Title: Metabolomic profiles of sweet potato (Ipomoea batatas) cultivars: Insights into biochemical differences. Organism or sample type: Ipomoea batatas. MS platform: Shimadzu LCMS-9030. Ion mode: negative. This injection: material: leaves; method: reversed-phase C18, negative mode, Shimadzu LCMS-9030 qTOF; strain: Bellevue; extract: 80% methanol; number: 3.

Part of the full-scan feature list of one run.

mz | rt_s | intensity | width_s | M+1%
910.5239 | 443 | 9.1e2 | 6 | -
579.2043 | 443 | 2.1e3 | 5 | -
545.2958 | 443 | 1.8e3 | 3 | -
945.5095 | 443 | 1.3e3 | 6 | -
544.1628 | 443 | 1.6e3 | 2 | -
585.1551 | 443 | 1.2e3 | 5 | -
595.1372 | 443 | 9.4e2 | 3 | -
595.1922 | 444 | 1.7e3 | 2 | -
586.1634 | 444 | 1.5e3 | 20 | -
529.1624 | 444 | 1.1e3 | 8 | -
981.4516 | 444 | 1.0e3 | 6 | -
445.1408 | 444 | 1.6e3 | 2 | -
447.3725 | 444 | 1.5e3 | 8 | -
477.4000 | 444 | 1.4e3 | 4 | -
901.4644 | 444 | 1.3e3 | 6 | 64
445.1828 | 444 | 2.8e3 | 2 | -
566.1351 | 444 | 2.4e3 | 17 | -
595.1675 | 444 | 2.0e3 | 1 | -
476.1783 | 444 | 1.1e3 | 1 | -
880.4854 | 444 | 2.8e3 | 10 | -
445.0932 | 444 | 1.2e3 | 2 | -
600.1725 | 444 | 9.9e2 | 5 | -
595.4021 | 445 | 1.2e3 | 2 | -
448.5165 | 445 | 1.0e3 | 2 | -
449.2545 | 445 | 9.2e2 | 10 | -
944.5059 | 445 | 2.2e3 | 7 | -
447.0358 | 445 | 1.8e3 | 10 | -
446.5221 | 445 | 2.9e3 | 16 | -
447.0691 | 445 | 2.0e3 | 14 | -
579.4106 | 445 | 1.6e3 | 3 | -
546.2907 | 445 | 1.2e3 | 4 | -
961.3658 | 445 | 9.6e2 | 15 | -
446.6474 | 445 | 3.0e3 | 9 | 71
476.3845 | 445 | 1.2e3 | 4 | -
446.1271 | 445 | 2.9e3 | 8 | -
580.3950 | 445 | 1.4e3 | 4 | -
443.3630 | 445 | 1.2e3 | 1 | -
881.4877 | 445 | 9.7e2 | 6 | -
446.8369 | 446 | 3.0e3 | 9 | -
445.6213 | 446 | 3.0e3 | 8 | -
447.5808 | 446 | 2.3e3 | 10 | 56
595.1760 | 446 | 1.8e3 | 3 | -
949.4851 | 446 | 2.7e3 | 7 | 54
447.1001 | 446 | 2.6e3 | 9 | -
544.1684 | 446 | 1.6e3 | 8 | -
446.7744 | 446 | 3.3e3 | 9 | -
447.2044 | 446 | 1.8e3 | 9 | -
447.1217 | 446 | 1.4e3 | 6 | -
448.0467 | 446 | 1.3e3 | 11 | -
447.7836 | 446 | 1.1e3 | 8 | -
482.4096 | 446 | 1.0e3 | 2 | -
476.4084 | 446 | 3.8e3 | 3 | -
445.5770 | 446 | 3.4e3 | 16 | -
445.6037 | 446 | 3.2e3 | 9 | -
922.5241 | 446 | 2.0e3 | 6 | 60
446.9202 | 446 | 1.9e3 | 3 | -
555.3980 | 446 | 1.7e3 | 3 | -
481.4065 | 446 | 1.4e3 | 3 | -
596.4054 | 446 | 1.2e3 | 3 | -
447.9828 | 446 | 1.1e3 | 10 | -
446.6723 | 447 | 3.5e3 | 16 | 64
446.3945 | 447 | 3.5e3 | 16 | -
605.2420 | 447 | 3.2e3 | 9 | 58
446.5470 | 447 | 2.4e3 | 10 | -
446.4688 | 447 | 2.0e3 | 7 | 89
927.5035 | 447 | 1.7e3 | 4 | 63
958.5454 | 447 | 1.2e3 | 4 | -
448.0135 | 447 | 1.1e3 | 15 | 54
448.5129 | 447 | 1.1e3 | 6 | -
443.3020 | 447 | 1.1e3 | 2 | -
446.0982 | 447 | 3.5e3 | 6 | -
446.7464 | 447 | 3.0e3 | 10 | -
582.1863 | 447 | 2.2e3 | 8 | -
447.6099 | 447 | 2.1e3 | 10 | 62
548.1673 | 447 | 1.9e3 | 11 | -
447.1737 | 447 | 1.7e3 | 10 | -
447.6930 | 447 | 1.7e3 | 9 | 33
595.4528 | 447 | 1.2e3 | 3 | -
447.5244 | 447 | 1.2e3 | 9 | -
446.6001 | 447 | 3.6e3 | 11 | -
446.5719 | 447 | 2.9e3 | 16 | -
447.3322 | 447 | 1.5e3 | 5 | -
556.8361 | 447 | 1.5e3 | 2 | -
555.8535 | 447 | 1.3e3 | 1 | -
546.3114 | 447 | 1.3e3 | 2 | -
974.4052 | 447 | 1.2e3 | 9 | 80
443.1172 | 447 | 1.1e3 | 4 | -
447.8419 | 447 | 1.1e3 | 7 | 53
443.1734 | 447 | 1.1e3 | 3 | -
446.4948 | 447 | 3.5e3 | 11 | 43
446.3213 | 447 | 2.8e3 | 13 | -
445.9246 | 447 | 2.6e3 | 16 | -
446.8670 | 447 | 2.1e3 | 9 | -
556.0302 | 447 | 1.9e3 | 3 | -
595.1665 | 447 | 1.6e3 | 3 | -
481.3618 | 447 | 1.4e3 | 7 | -
555.5543 | 447 | 1.2e3 | 2 | -
446.6979 | 448 | 3.2e3 | 14 | -
446.4226 | 448 | 3.1e3 | 9 | -
446.1465 | 448 | 3.1e3 | 10 | -
555.8158 | 448 | 2.2e3 | 3 | -
556.0985 | 448 | 2.1e3 | 2 | -
447.6387 | 448 | 2.1e3 | 9 | 43
446.8952 | 448 | 1.6e3 | 8 | -
583.1874 | 448 | 1.0e3 | 7 | -
447.5466 | 448 | 2.0e3 | 5 | -
545.3073 | 448 | 1.8e3 | 6 | -
555.7272 | 448 | 1.6e3 | 2 | 98
446.9441 | 448 | 1.3e3 | 10 | -
894.4910 | 448 | 1.2e3 | 7 | -
446.7216 | 448 | 3.3e3 | 14 | -
446.8036 | 448 | 2.3e3 | 16 | 39
445.1731 | 448 | 2.1e3 | 1 | -
555.9550 | 448 | 1.7e3 | 4 | -
555.5208 | 448 | 1.0e3 | 3 | -
556.5203 | 448 | 1.0e3 | 2 | -
556.1949 | 448 | 2.0e3 | 2 | 105
555.8928 | 448 | 1.8e3 | 3 | 151
555.7831 | 448 | 1.7e3 | 2 | -
481.3761 | 448 | 1.6e3 | 2 | -
448.5042 | 448 | 1.1e3 | 1 | -
446.3463 | 448 | 3.4e3 | 16 | 45
555.9725 | 448 | 2.7e3 | 1 | -
555.7711 | 448 | 2.3e3 | 2 | -
557.0356 | 448 | 1.5e3 | 7 | 56
556.7211 | 448 | 1.5e3 | 7 | -
557.4470 | 448 | 1.5e3 | 7 | -
561.1586 | 448 | 1.1e3 | 8 | -
446.6264 | 449 | 3.1e3 | 15 | -
556.9732 | 449 | 1.9e3 | 2 | 47
555.9223 | 449 | 1.9e3 | 3 | -
445.1966 | 449 | 1.9e3 | 2 | -
555.6945 | 449 | 1.7e3 | 3 | -
443.3991 | 449 | 1.1e3 | 1 | -
556.9436 | 449 | 2.1e3 | 5 | -
557.0022 | 449 | 2.0e3 | 4 | -
556.8083 | 449 | 1.8e3 | 7 | 73
447.6688 | 449 | 1.7e3 | 10 | -
556.7477 | 449 | 1.5e3 | 5 | -
555.6823 | 449 | 1.2e3 | 2 | -
557.9395 | 449 | 1.0e3 | 6 | -
555.7322 | 449 | 9.8e2 | 1 | -
482.3797 | 449 | 9.8e2 | 3 | -
443.1346 | 449 | 9.5e2 | 1 | -
556.6341 | 449 | 9.1e2 | 2 | -
556.8881 | 449 | 1.6e3 | 7 | -
556.7771 | 449 | 1.4e3 | 6 | 77
433.3484 | 449 | 1.1e3 | 3 | -
556.1101 | 450 | 1.9e3 | 2 | 58
556.0479 | 450 | 1.6e3 | 1 | -
556.9170 | 450 | 1.3e3 | 5 | -
446.0808 | 450 | 1.2e3 | 3 | -
557.1642 | 450 | 1.0e3 | 2 | -
556.3717 | 450 | 1.0e3 | 4 | -
556.2478 | 450 | 9.6e2 | 3 | -
555.6385 | 450 | 2.3e3 | 2 | -
557.1936 | 450 | 1.4e3 | 2 | -
655.2114 | 450 | 1.1e3 | 8 | 68
558.0018 | 450 | 1.1e3 | 3 | 36
546.3032 | 450 | 1.1e3 | 2 | -
533.1624 | 450 | 1.0e3 | 13 | -
966.5873 | 450 | 9.9e2 | 11 | -
555.9910 | 451 | 1.7e3 | 4 | 94
445.1293 | 451 | 9.4e2 | 4 | -
595.4104 | 451 | 1.6e3 | 2 | -
556.8360 | 451 | 1.4e3 | 2 | -
557.4161 | 451 | 2.2e3 | 8 | -
555.0681 | 451 | 2.2e3 | 2 | -
556.0250 | 451 | 2.1e3 | 4 | -
556.6901 | 451 | 1.3e3 | 8 | -
556.1249 | 451 | 2.6e3 | 2 | -
555.5335 | 451 | 2.4e3 | 3 | 91
557.0731 | 451 | 1.2e3 | 5 | -
557.3918 | 451 | 1.7e3 | 5 | -
447.3467 | 451 | 1.0e3 | 5 | -
625.2748 | 451 | 9.6e2 | 16 | -
445.1774 | 452 | 1.6e3 | 2 | -
555.5654 | 452 | 1.6e3 | 4 | -
353.2492 | 452 | 1.6e3 | 5 | -
555.6588 | 452 | 1.3e3 | 3 | -
557.1649 | 452 | 1.2e3 | 2 | -
556.4064 | 452 | 3.1e3 | 3 | -
566.3477 | 452 | 2.1e3 | 8 | -
557.2212 | 452 | 1.6e3 | 3 | -
556.6090 | 452 | 1.4e3 | 3 | -
572.2936 | 453 | 2.1e3 | 8 | -
555.7834 | 453 | 2.0e3 | 1 | -
556.4984 | 453 | 1.3e3 | 2 | -
408.2248 | 453 | 2.0e3 | 9 | -
445.5311 | 453 | 1.4e3 | 6 | -
555.6520 | 453 | 1.3e3 | 3 | -
555.9004 | 453 | 1.1e3 | 2 | -
853.4657 | 453 | 1.2e3 | 7 | -
543.2143 | 454 | 3.3e3 | 18 | -
447.7192 | 454 | 1.1e3 | 1 | -
556.1837 | 454 | 2.8e3 | 2 | -
445.7438 | 454 | 1.8e3 | 2 | -
556.1478 | 455 | 2.7e3 | 2 | -
555.5036 | 455 | 1.7e3 | 2 | -
981.4512 | 455 | 1.0e3 | 7 | -
